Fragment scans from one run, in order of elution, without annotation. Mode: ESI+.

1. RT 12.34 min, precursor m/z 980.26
strong (>30%): 782.0704 764.0964
medium (5-30%): 781.2045 405.0378
weak (<5%): 692.3093 917.0076 716.2314 635.8889 330.8480 922.0991 403.9423 962.9398 892.2491 720.8728

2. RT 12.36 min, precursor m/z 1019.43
strong (>30%): 902.1766 1001.3563
medium (5-30%): 741.2520 920.1858 759.2158 1002.3488 858.3239 975.2664 738.2642 884.1635 821.2274 770.1914
weak (<5%): 594.0962 713.1680

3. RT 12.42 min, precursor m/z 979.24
strong (>30%): 781.1630 763.1499
medium (5-30%): 698.1394 843.8413 458.7755 920.8505 719.2219 751.9923 963.1426

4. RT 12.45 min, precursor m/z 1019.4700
strong (>30%): 902.2417 1001.2173
medium (5-30%): 888.1654 858.3965 1002.4250 975.2560 758.8826 741.0369 770.1243 884.2266 738.2620 906.2280 920.1191 727.2020 566.1407
weak (<5%): 983.1373 821.0554 870.2002 875.7014 811.0417 690.0669 874.5850 774.7533 707.9541 479.8411

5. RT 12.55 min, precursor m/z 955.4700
strong (>30%): 838.2604 937.3306 839.2626 938.3569
medium (5-30%): 677.2976 856.1825 695.2744 794.3013 857.1771 820.2162 911.3219 939.2863 757.3762 696.2367
weak (<5%): 674.2830 706.2900 678.2913 795.2694 547.2605 912.3197 649.3750 821.1494 530.1602 417.0370

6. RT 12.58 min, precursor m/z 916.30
strong (>30%): 717.0673 699.0933
medium (5-30%): 718.1077 403.8588 395.0146
weak (<5%): 634.0376 394.3900 281.9605 887.4164 599.7361 520.8677

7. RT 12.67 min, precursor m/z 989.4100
strong (>30%): 872.1919 971.3047
medium (5-30%): 890.1489 711.2693 729.2402 828.2992 972.3545 708.3298 945.3138 854.1780 791.3169
weak (<5%): 740.2792 683.2412 855.2408 581.3491

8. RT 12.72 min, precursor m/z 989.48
strong (>30%): 872.2196 971.2590
medium (5-30%): 890.1886 972.3364 729.2136 711.2429 945.2318 828.1841 854.3202 791.1093 708.2510
weak (<5%): 740.0632 683.2839 693.1188

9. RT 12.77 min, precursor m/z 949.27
strong (>30%): 751.1301 733.1580
medium (5-30%): 850.0460 632.4849 912.6177 748.8213 833.0793 657.9182 727.9734 633.4316 695.2650 798.8413
weak (<5%): 749.9287

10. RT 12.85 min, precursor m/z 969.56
strong (>30%): 852.2389 951.3148 853.2677 952.3068
medium (5-30%): 688.2566 808.2997 870.1427 709.2126 953.1680 691.0212 838.2577 692.0718 710.1082
weak (<5%): 839.2708 834.1511 871.2207 809.2911 721.1486 924.7524 926.2494 772.4493 771.2701 925.5142 544.0298 543.2151

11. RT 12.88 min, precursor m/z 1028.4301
strong (>30%): 911.1687 1010.2766
medium (5-30%): 929.2281 830.2916 750.0933 768.1589 747.3053 984.0205 1011.2369
weak (<5%): 993.0919 668.9294 620.3591 876.5143 893.1646 760.6619 575.1113 630.0492 928.2161

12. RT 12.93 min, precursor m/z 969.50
strong (>30%): 852.2373 951.3253 853.1537
medium (5-30%): 952.3831 709.1187 871.2407 808.3655 870.0673 691.2002 953.3916 692.2191 654.2029
weak (<5%): 710.4155 835.3124 834.2972 720.3478 663.2429 941.3298 544.2106 635.9658 688.2544 809.3983 925.4456 702.2263 403.1364

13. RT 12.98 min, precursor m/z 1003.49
strong (>30%): 886.1792 985.3096
medium (5-30%): 904.1465 986.2462 743.1993 725.2065 842.2175 959.2950 805.3489 868.1439
weak (<5%): 754.1549 696.9797 722.2810

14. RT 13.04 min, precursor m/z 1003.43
strong (>30%): 886.2306 985.2418
medium (5-30%): 725.1516 986.2213 904.1254 959.1700 842.1298 743.2410 805.1844 868.1377 697.3212 722.1372
weak (<5%): 872.3054 754.0782 707.0229 968.2844 549.9832 736.1555

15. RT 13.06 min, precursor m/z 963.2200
strong (>30%): 765.0825 747.1104
medium (5-30%): 403.9983 847.1621 928.1689 565.0857
weak (<5%): 846.3179 863.8860 517.8804

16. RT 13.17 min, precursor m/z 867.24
strong (>30%): 637.1119 663.0593 839.2219
medium (5-30%): 681.1409 672.1334 849.1329 591.0825 604.9600 587.0513 689.8552 635.0115 764.1255 371.0732 704.3402 536.8247 409.8171 821.1465 508.6617 572.8348 431.2277 562.7476
weak (<5%): 614.0720 361.0474 695.1708 502.7953 677.4307 735.9976 749.9706 404.9857 645.0420 560.0704 314.8887 782.2251 459.8571 505.5737 605.8469

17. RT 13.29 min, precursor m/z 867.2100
strong (>30%): 637.2251 663.0566 849.1316 839.0488 821.1744
medium (5-30%): 672.1719 644.9792 573.0747 618.8793 680.9913 534.2977 545.4326 781.9169 378.8074 723.3015 738.3536 704.4099 635.3682 314.9349 504.0138 591.0789 487.7052 419.0604
weak (<5%): 549.6501 690.0778 560.1526 293.8914 402.9099 563.2605 640.9324 460.3519 462.1337 459.7268 644.0565 561.7122 798.5747

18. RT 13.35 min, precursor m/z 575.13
strong (>30%): 506.8640
medium (5-30%): 362.9144
weak (<5%): 267.0724 335.2207 294.7888 214.7773

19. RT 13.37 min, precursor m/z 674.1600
strong (>30%): 605.8838 311.9316
medium (5-30%): 214.7988 458.8663 604.9382
weak (<5%): 362.8970 655.8700

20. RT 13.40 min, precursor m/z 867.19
strong (>30%): 637.1575 663.2377
medium (5-30%): 635.1189 573.0114 839.1901 849.2004 672.0182 497.7510 689.9586 548.1036 619.0913 378.8718 606.2278 563.1670 332.6798 439.7610 707.1471 675.1418 516.0530
weak (<5%): 645.0143 577.8208 253.8588 486.1251 605.5449 502.9421 517.8018 574.2108 478.6535 590.9395 308.9185

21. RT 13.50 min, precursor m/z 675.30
strong (>30%): 311.8827 606.8940 513.1282 605.8848
medium (5-30%): 514.1980 313.2070 334.9734 214.8894 642.3716
weak (<5%): 294.9104 364.9156

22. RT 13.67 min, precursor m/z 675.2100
strong (>30%): 311.9517 606.8448 312.9729
medium (5-30%): 606.1255 391.7957 513.1549 556.1611 215.7745 294.2520 589.2986 294.8998 458.8959 538.7996 363.8027
weak (<5%): 438.4460

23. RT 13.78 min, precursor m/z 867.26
strong (>30%): 637.0588 663.0139 839.1121
medium (5-30%): 849.1421 404.8711 689.6765 574.0769 572.9221 590.6838 586.5963 596.2064 723.1248 672.1641 730.4438 484.8217 822.3346 519.4451 509.0240
weak (<5%): 690.3607

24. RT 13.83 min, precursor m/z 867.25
strong (>30%): 637.1086 849.0388 663.1184
medium (5-30%): 689.9232 635.1799 639.3364 404.9125 782.3156 552.2590 462.0907 271.0371 508.9050 586.7666 536.3855 545.0081 549.9783 619.1799 749.1156 563.0085 838.9293 590.8757 548.0706 605.1260
weak (<5%): 736.1240 822.1786 804.5250 672.1599 560.8413

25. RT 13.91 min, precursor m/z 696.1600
strong (>30%): 626.0847 536.1823
medium (5-30%): 696.1620 627.0420 481.1389
weak (<5%): 537.0632 559.2686

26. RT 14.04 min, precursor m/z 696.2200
strong (>30%): 626.1697 536.1449
medium (5-30%): 627.1477 486.8956 679.4492
weak (<5%): 627.9813

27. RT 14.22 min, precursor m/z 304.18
strong (>30%): 212.0721
medium (5-30%): 91.0849
weak (<5%): 213.0975

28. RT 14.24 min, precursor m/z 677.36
strong (>30%): 515.3147
medium (5-30%): 365.1586
weak (<5%): 421.3699 516.2490 347.0752

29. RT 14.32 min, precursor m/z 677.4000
strong (>30%): 515.1746
medium (5-30%): 421.0333 516.2161 608.9934
weak (<5%): 364.9504

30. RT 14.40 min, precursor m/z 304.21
strong (>30%): 212.0756
medium (5-30%): 90.9632 236.8165

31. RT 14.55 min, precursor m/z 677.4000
strong (>30%): 515.1606
medium (5-30%): 420.9551

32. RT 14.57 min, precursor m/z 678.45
strong (>30%): 516.1492 610.4133 622.9745

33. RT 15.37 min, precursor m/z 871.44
strong (>30%): 593.1299 533.0806 592.1290 534.1777 594.2665
medium (5-30%): 492.1123 699.3097 487.2791 575.0088 725.5935 674.8777 734.3545 519.1646
weak (<5%): 614.8379 494.4572 735.3185 666.1392

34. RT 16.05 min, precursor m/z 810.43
strong (>30%): 793.0264
medium (5-30%): 290.8438 792.3745 466.7971 674.0581 513.0464 469.3137
weak (<5%): 616.9100 262.8119 604.2727 554.4965 748.0940 666.7664 705.1614 680.3030 661.0581 349.3592 309.0695 395.4711 354.6967 278.8825

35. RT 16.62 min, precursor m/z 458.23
strong (>30%): 440.9648
medium (5-30%): 314.8845 440.2432

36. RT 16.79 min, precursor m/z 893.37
strong (>30%): 539.1780 614.9939
medium (5-30%): 613.8672 570.0461
weak (<5%): 540.2566 665.1343 632.3606 582.3340

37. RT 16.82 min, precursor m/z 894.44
strong (>30%): 614.9508 539.2100 540.1835
medium (5-30%): 614.1492 615.9493 582.3977
weak (<5%): 892.5405

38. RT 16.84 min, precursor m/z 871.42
strong (>30%): 593.1614 533.1521
medium (5-30%): 594.1011 592.1682 534.2241

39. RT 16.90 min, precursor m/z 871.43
strong (>30%): 593.1204 533.1160
medium (5-30%): 592.0586 594.2245
weak (<5%): 534.1627

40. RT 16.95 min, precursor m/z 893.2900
strong (>30%): 539.2084 614.9062
medium (5-30%): 613.8640
weak (<5%): 581.2166 556.6755 352.7911 506.1843

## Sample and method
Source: Microcystis aeruginosa
Acquired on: LCQ Classic
Dataset: Microcystis aeruginosa
Accession: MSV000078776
